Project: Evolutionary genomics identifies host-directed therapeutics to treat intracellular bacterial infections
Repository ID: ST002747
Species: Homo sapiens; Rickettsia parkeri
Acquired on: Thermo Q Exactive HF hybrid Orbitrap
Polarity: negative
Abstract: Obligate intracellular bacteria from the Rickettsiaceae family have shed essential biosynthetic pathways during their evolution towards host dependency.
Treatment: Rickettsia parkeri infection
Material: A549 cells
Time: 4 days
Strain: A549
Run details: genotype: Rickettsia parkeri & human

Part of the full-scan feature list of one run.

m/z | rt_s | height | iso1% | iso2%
155.8656 | 121 | 1.1e5 | - | -
226.9091 | 121 | 1.8e5 | - | -
103.9200 | 121 | 7.8e5 | - | -
401.8989 | 121 | 2.5e5 | - | -
101.0608 | 121 | 1.6e5 | - | -
305.8922 | 121 | 1.5e5 | - | -
297.8691 | 121 | 1.1e5 | - | -
332.8953 | 121 | 1.0e5 | - | -
218.8814 | 121 | 1.0e5 | - | -
307.8893 | 122 | 1.2e5 | - | -
214.8912 | 123 | 1.3e5 | - | -
241.9642 | 123 | 3.2e5 | - | -
178.8338 | 124 | 1.1e5 | - | -
132.8678 | 124 | 6.4e5 | - | -
176.8368 | 124 | 1.2e5 | - | -
214.9352 | 125 | 2.0e5 | - | -
259.8774 | 126 | 1.2e5 | - | -
214.8914 | 126 | 1.4e5 | - | -
91.0197 | 127 | 2.3e5 | - | -
353.0490 | 127 | 4.3e5 | 22 | -
202.9289 | 127 | 1.8e5 | - | -
311.8571 | 127 | 1.2e5 | - | -
252.9162 | 127 | 1.0e5 | - | -
103.9200 | 128 | 7.9e5 | - | -
149.9126 | 128 | 3.8e5 | - | -
241.8844 | 128 | 3.4e5 | - | -
136.8916 | 128 | 1.2e5 | - | -
247.9173 | 128 | 9.7e4 | - | -
228.8208 | 128 | 9.1e4 | - | -
148.9700 | 128 | 1.3e5 | - | -
286.8967 | 128 | 1.1e5 | - | -
195.9535 | 128 | 9.1e4 | - | -
226.8240 | 129 | 8.0e5 | - | -
241.9702 | 129 | 5.6e5 | - | -
304.0787 | 129 | 4.0e5 | - | -
162.9398 | 129 | 3.4e5 | - | -
265.9121 | 129 | 2.2e5 | - | -
250.9950 | 129 | 9.6e4 | - | -
241.9220 | 129 | 1.2e5 | - | -
161.8845 | 129 | 9.4e4 | - | -
241.8299 | 130 | 5.9e5 | - | -
213.9166 | 130 | 4.2e5 | - | -
244.8967 | 130 | 2.2e5 | - | -
204.9319 | 130 | 1.6e5 | - | -
234.8557 | 130 | 1.2e5 | - | -
249.8920 | 130 | 1.1e5 | - | -
241.8272 | 130 | 4.3e5 | - | -
247.8533 | 130 | 1.1e5 | - | -
241.9650 | 131 | 4.7e5 | - | -
220.8345 | 131 | 1.5e5 | - | -
159.8867 | 131 | 1.3e5 | - | -
269.9065 | 131 | 9.2e4 | - | -
60.4751 | 131 | 4.8e5 | - | -
241.8874 | 131 | 3.5e5 | - | -
241.8802 | 131 | 1.5e5 | - | -
214.8913 | 131 | 1.4e5 | - | -
240.9021 | 132 | 1.1e6 | - | -
276.8677 | 132 | 5.6e5 | - | -
241.9689 | 132 | 5.1e5 | - | -
241.9134 | 132 | 3.8e5 | - | -
336.8790 | 132 | 2.9e5 | - | -
134.8946 | 132 | 2.8e5 | - | -
278.8648 | 132 | 1.9e5 | - | -
90.9885 | 132 | 1.6e5 | - | -
214.8246 | 132 | 1.6e5 | - | -
303.8868 | 132 | 1.4e5 | - | -
438.0263 | 132 | 1.2e5 | - | -
246.8950 | 132 | 9.8e4 | - | -
242.8993 | 132 | 8.7e5 | - | -
161.9135 | 132 | 3.5e5 | - | -
61.9974 | 133 | 1.3e6 | - | -
251.8458 | 133 | 9.6e5 | - | -
249.9217 | 133 | 2.6e5 | - | -
253.8429 | 133 | 1.6e5 | - | -
265.0111 | 133 | 9.2e4 | - | -
63.9925 | 133 | 4.9e5 | - | -
62.9853 | 133 | 2.5e5 | - | -
246.9272 | 133 | 1.5e5 | - | -
180.0335 | 133 | 2.8e5 | - | -
298.8071 | 133 | 1.5e5 | - | -
146.9976 | 134 | 1.3e5 | - | -
213.8892 | 135 | 1.4e5 | - | -
134.8651 | 135 | 4.4e5 | - | -
90.9874 | 135 | 2.6e5 | - | -
355.9706 | 135 | 1.6e5 | - | -
153.8685 | 135 | 1.6e5 | - | -
91.0068 | 135 | 1.0e5 | - | -
292.0245 | 135 | 1.0e5 | - | -
215.8859 | 135 | 9.7e4 | - | -
131.0348 | 136 | 2.3e5 | - | -
136.8630 | 136 | 2.0e5 | - | -
353.9700 | 136 | 1.3e5 | - | -
214.8248 | 137 | 1.4e5 | - | -
87.0451 | 138 | 1.4e5 | - | -
141.8679 | 138 | 4.5e5 | - | -
91.0197 | 139 | 2.3e5 | - | -
193.8155 | 139 | 3.3e5 | - | -
143.8650 | 139 | 2.8e5 | - | -
257.8192 | 140 | 1.3e6 | - | -
255.8222 | 140 | 1.3e6 | - | -
259.8161 | 140 | 4.2e5 | - | -
197.0931 | 140 | 3.8e5 | - | -
219.8452 | 140 | 1.2e5 | - | -
258.8188 | 140 | 9.9e4 | - | -
114.0196 | 140 | 9.6e4 | - | -
297.8691 | 140 | 9.1e4 | - | -
259.0371 | 140 | 1.1e5 | - | -
144.0666 | 141 | 2.1e5 | - | -
326.9513 | 141 | 1.1e5 | - | -
299.0683 | 141 | 1.1e5 | - | -
171.0121 | 141 | 8.0e5 | 9 | -
90.9882 | 141 | 2.1e5 | - | -
299.8661 | 141 | 9.9e4 | - | -
119.9469 | 141 | 2.6e5 | - | -
157.0505 | 141 | 1.4e5 | - | -
61.9967 | 141 | 1.4e5 | - | -
146.9385 | 142 | 8.3e5 | - | -
188.9331 | 142 | 1.2e5 | - | -
316.0584 | 142 | 2.0e5 | - | -
233.0766 | 142 | 1.6e5 | 16 | -
87.0088 | 143 | 3.6e5 | - | -
246.0779 | 143 | 1.1e5 | - | -
103.0400 | 144 | 6.8e5 | - | -
180.8996 | 144 | 2.2e5 | - | -
183.1289 | 144 | 1.4e5 | - | -
158.0822 | 145 | 2.3e5 | - | -
268.0602 | 145 | 2.3e5 | 14 | -
221.9028 | 145 | 1.6e5 | - | -
269.0546 | 145 | 1.5e5 | - | -
170.8708 | 146 | 9.1e4 | - | -
134.0141 | 146 | 9.5e4 | - | -
128.0175 | 146 | 4.3e5 | - | -
267.0576 | 146 | 4.0e5 | - | -
289.0395 | 146 | 1.3e5 | - | -
301.8261 | 146 | 1.2e5 | - | -
299.8291 | 146 | 1.1e5 | - | -
183.0725 | 147 | 1.1e5 | - | -
113.0073 | 147 | 9.8e4 | - | -
133.0119 | 147 | 1.4e5 | - | -
187.0611 | 148 | 2.6e5 | - | -
90.9885 | 148 | 1.8e5 | - | -
172.0074 | 148 | 1.1e5 | - | -
183.0906 | 148 | 1.5e5 | - | -
132.0155 | 148 | 1.1e5 | - | -
169.0176 | 148 | 1.0e5 | - | -
150.0259 | 149 | 1.1e5 | - | -
136.9097 | 149 | 9.0e4 | - | -
94.9950 | 149 | 4.7e5 | - | -
183.1273 | 149 | 3.4e5 | - | -
188.0386 | 149 | 2.1e5 | - | -
183.0727 | 149 | 1.5e5 | - | -
132.0155 | 149 | 1.3e5 | - | -
183.0381 | 151 | 2.9e5 | - | -
92.9279 | 152 | 1.4e5 | - | -
104.0208 | 152 | 5.7e5 | - | -
129.0557 | 154 | 9.7e5 | 7 | -
89.0244 | 154 | 8.3e5 | - | -
132.0156 | 154 | 2.7e5 | - | -
183.0350 | 154 | 2.6e5 | 13 | -
134.0141 | 154 | 2.4e5 | - | -
183.0916 | 154 | 1.7e5 | - | -
183.0909 | 154 | 1.6e5 | - | -
104.0208 | 154 | 8.9e5 | - | -
131.0349 | 154 | 8.8e5 | - | -
124.9817 | 155 | 1.2e5 | - | -
104.0208 | 156 | 1.0e6 | - | -
223.8488 | 156 | 9.1e4 | - | -
229.8818 | 156 | 1.1e5 | - | -
113.0244 | 156 | 1.0e5 | - | -
183.1286 | 157 | 3.0e5 | - | -
202.1085 | 157 | 2.9e5 | - | -
319.9897 | 157 | 1.7e5 | - | -
197.0567 | 157 | 1.3e5 | - | -
218.0663 | 157 | 1.8e5 | - | -
203.0154 | 157 | 1.1e5 | - | -
134.0142 | 157 | 2.8e5 | - | -
200.0558 | 157 | 2.2e5 | - | -
342.0878 | 157 | 1.9e5 | - | -
227.0130 | 157 | 1.1e5 | - | -
104.0208 | 158 | 1.2e6 | - | -
151.0226 | 158 | 8.1e5 | - | -
150.0263 | 158 | 4.3e5 | - | -
132.0156 | 158 | 4.0e5 | - | -
126.9358 | 158 | 1.7e5 | - | -
246.0613 | 158 | 1.2e5 | - | -
220.0297 | 158 | 1.1e5 | - | -
218.0137 | 158 | 1.0e5 | - | -
158.8466 | 160 | 2.0e5 | - | -
232.0181 | 160 | 1.0e5 | - | -
293.8737 | 160 | 9.4e4 | - | -
183.0344 | 160 | 2.6e5 | - | -
183.1272 | 161 | 3.1e5 | - | -
87.0451 | 161 | 2.4e5 | - | -
242.0470 | 161 | 2.4e5 | - | -
91.0193 | 161 | 2.3e5 | - | -
301.9291 | 161 | 1.7e5 | - | -
147.0662 | 162 | 3.2e5 | - | -
299.9322 | 162 | 2.7e5 | - | -
229.0288 | 162 | 4.9e5 | - | -
112.9630 | 163 | 1.1e5 | - | -
